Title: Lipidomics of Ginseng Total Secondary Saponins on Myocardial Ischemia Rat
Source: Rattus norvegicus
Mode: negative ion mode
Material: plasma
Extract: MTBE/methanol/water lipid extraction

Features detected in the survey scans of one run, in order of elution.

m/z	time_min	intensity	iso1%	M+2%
740.493	3.31	3.7e3	-	-
949.673	3.51	7.0e3	-	-
1025.535	3.60	3.1e3	-	-
429.196	3.75	3.5e3	-	-
512.270	3.75	3.5e3	-	-
724.505	4.06	1.4e3	-	-
453.285	4.44	2.9e3	-	-
724.506	4.86	2.4e3	-	-
464.302	4.99	3.1e3	-	-
453.287	5.08	3.9e3	-	-
453.280	5.12	8.0e2	-	-
724.506	5.39	2.3e3	-	-
454.289	5.63	2.7e3	-	-
453.281	5.70	3.5e3	-	-
799.574	5.70	3.0e3	-	-
407.281	5.72	5.6e3	-	-
837.551	5.72	4.8e3	-	-
475.269	5.72	3.5e3	-	-
853.578	5.72	2.4e3	-	-
740.493	5.74	3.8e3	64	-
713.474	5.75	2.9e3	-	-
826.558	5.75	2.3e3	-	-
580.288	7.01	3.0e3	-	-
854.581	7.05	1.9e3	-	-
478.295	7.32	4.1e3	-	-
742.500	7.32	3.1e3	-	-
555.306	7.32	2.9e3	-	-
792.495	7.32	1.9e3	-	-
1057.652	7.34	4.3e3	-	-
830.502	7.45	5.7e3	83	-
830.557	7.47	5.9e3	-	-
854.502	7.47	2.4e3	-	-
854.557	7.47	2.0e3	-	-
587.984	7.49	8.6e2	-	-
567.339	7.50	2.8e3	-	-
724.306	7.50	2.0e3	-	-
565.310	7.50	1.8e3	-	-
854.582	7.54	7.5e3	-	-
1045.651	7.54	7.3e3	78	-
828.555	7.54	6.0e3	46	-
594.303	7.54	5.5e3	-	-
1069.650	7.54	5.1e3	-	-
588.309	7.54	4.6e3	-	-
627.409	7.56	3.9e3	-	-
565.284	7.56	1.0e3	-	-
564.489	7.56	9.8e2	-	-
700.306	7.58	2.9e3	-	-
622.290	7.58	2.5e3	-	-
612.349	7.58	1.2e3	-	-
602.302	7.60	2.4e3	-	-
649.308	7.60	1.9e3	-	-
680.318	7.61	5.5e3	-	-
629.321	7.61	3.0e3	-	-
528.301	7.61	1.1e3	-	-
565.249	7.61	9.7e2	-	-
552.310	7.63	5.6e3	-	-
694.289	7.63	4.8e3	-	-
1107.572	7.63	2.3e3	-	-
588.568	7.63	9.7e2	-	-
1100.656	7.65	3.5e3	-	-
1131.622	7.65	1.9e3	-	-
1109.630	7.67	1.8e3	-	-
588.529	7.67	1.5e3	-	-
603.341	7.67	1.3e3	-	-
541.832	7.69	3.1e3	-	-
556.299	7.69	3.0e3	-	-
553.833	7.69	3.0e3	-	-
725.510	7.69	2.9e3	-	-
565.351	7.69	2.3e3	-	-
588.148	7.69	1.6e3	95	-
588.090	7.69	1.2e3	-	-
1124.654	7.70	4.3e3	-	-
1097.637	7.70	4.1e3	43	-
608.357	7.70	3.2e3	-	-
718.290	7.70	2.7e3	-	-
1175.655	7.72	5.5e3	52	-
1073.636	7.72	2.5e3	-	-
602.346	7.72	1.9e3	-	-
578.346	7.72	1.9e3	-	-
588.593	7.72	1.6e3	-	-
564.534	7.72	1.5e3	-	-
588.045	7.72	1.5e3	55	-
588.102	7.72	1.3e3	70	-
587.972	7.72	1.1e3	-	-
587.927	7.72	1.1e3	-	-
632.357	7.74	1.9e3	-	-
588.054	7.74	1.3e3	97	-
1083.555	7.74	1.3e3	-	-
588.061	7.74	1.1e3	-	-
588.027	7.74	7.6e2	-	-
600.390	7.76	5.3e3	-	-
627.409	7.76	4.0e3	-	-
838.562	7.76	3.1e3	-	-
792.494	7.76	2.9e3	-	-
762.514	7.76	2.4e3	-	-
588.471	7.76	1.9e3	-	-
724.306	7.76	1.7e3	-	-
476.279	7.77	7.9e3	-	-
1043.613	7.77	4.3e3	-	-
1060.630	7.77	1.8e3	-	-
863.563	7.77	1.7e3	-	-
868.517	7.77	1.3e3	-	-
904.575	7.79	2.4e3	-	-
1076.654	7.79	1.7e3	-	-
792.577	7.85	6.9e3	-	-
952.570	7.85	2.0e3	-	-
552.331	7.87	5.3e3	-	-
540.264	7.87	1.5e3	-	-
541.282	7.87	1.2e3	-	-
541.324	7.88	6.7e3	-	-
791.491	7.88	6.0e3	-	-
531.305	7.88	3.5e3	-	-
1036.562	7.88	1.4e3	-	-
676.306	7.90	4.8e3	-	-
610.325	7.90	3.3e3	-	-
540.478	7.90	1.0e3	-	-
1109.682	7.92	4.6e3	92	-
742.499	7.92	2.6e3	-	-
716.474	7.94	5.1e3	-	-
625.308	7.94	3.4e3	-	-
602.386	7.94	1.1e3	-	-
598.290	7.96	3.9e3	-	-
540.138	7.96	1.0e3	-	-
670.289	7.98	6.4e3	48	-
550.352	7.98	2.1e3	-	-
540.224	7.98	1.6e3	77	-
540.105	7.98	1.2e3	-	-
1026.639	7.99	5.2e3	75	-
1036.588	7.99	2.5e3	-	-
1165.623	7.99	2.3e3	-	-
540.495	8.01	1.4e3	-	-
1053.657	8.03	6.6e3	38	-
579.342	8.03	3.2e3	-	-
838.594	8.03	2.3e3	-	-
541.520	8.03	1.5e3	-	-
540.107	8.03	1.5e3	152	-
1037.635	8.05	7.5e3	27	-
610.418	8.05	5.3e3	-	-
592.292	8.05	3.2e3	-	-
1036.529	8.05	1.7e3	-	-
1036.883	8.05	1.6e3	-	-
1035.551	8.06	3.3e3	-	-
1035.448	8.06	2.1e3	158	-
540.009	8.06	1.9e3	93	-
1036.804	8.06	1.9e3	-	-
1035.863	8.06	1.9e3	-	-
540.055	8.06	1.3e3	-	-
584.357	8.08	6.7e3	-	-
677.497	8.08	4.0e3	-	-
1035.378	8.08	2.3e3	276	-
1036.479	8.08	2.2e3	-	-
1035.908	8.08	2.0e3	-	-
1036.842	8.08	1.7e3	-	-
540.098	8.08	1.7e3	138	-
540.064	8.08	1.4e3	93	-
539.896	8.08	1.3e3	-	-
540.391	8.10	4.6e3	33	-
541.345	8.10	3.7e3	-	-
540.423	8.10	3.7e3	-	-
540.245	8.10	3.2e3	-	-
540.491	8.10	2.6e3	-	-
540.197	8.10	2.4e3	86	-
1035.889	8.10	2.4e3	-	-
1035.287	8.10	1.9e3	175	-
540.158	8.10	1.8e3	155	-
1028.636	8.10	1.7e3	-	-
540.162	8.10	1.7e3	101	-
540.118	8.10	1.6e3	145	-
540.193	8.10	1.6e3	130	-
539.971	8.10	1.6e3	96	-
540.126	8.10	1.6e3	97	-
540.086	8.10	1.4e3	105	-
1035.948	8.10	1.3e3	-	-
540.111	8.10	1.2e3	-	-
541.315	8.11	4.6e3	-	-
517.840	8.11	3.9e3	58	-
540.224	8.11	3.0e3	-	-
540.435	8.11	2.5e3	-	-
1036.749	8.11	2.4e3	-	-
541.306	8.11	2.3e3	-	-
540.183	8.11	2.1e3	74	-
541.359	8.11	1.8e3	-	-
1035.349	8.11	1.7e3	-	-
541.281	8.11	1.4e3	-	-
1035.421	8.13	2.3e3	164	-
624.292	8.16	4.1e3	-	-
671.292	8.16	1.9e3	-	-
1051.654	8.16	1.8e3	-	-
608.306	8.16	1.8e3	-	-
828.555	8.18	5.3e3	50	-
676.306	8.18	4.6e3	-	-
532.299	8.18	4.5e3	-	-
588.331	8.20	3.1e3	-	-
791.491	8.22	6.3e3	-	-
600.390	8.22	6.2e3	-	-
973.629	8.22	4.5e3	58	-
1129.668	8.22	4.1e3	-	-
598.290	8.22	3.3e3	-	-
1061.645	8.22	1.9e3	-	-
939.645	8.27	2.2e3	-	-
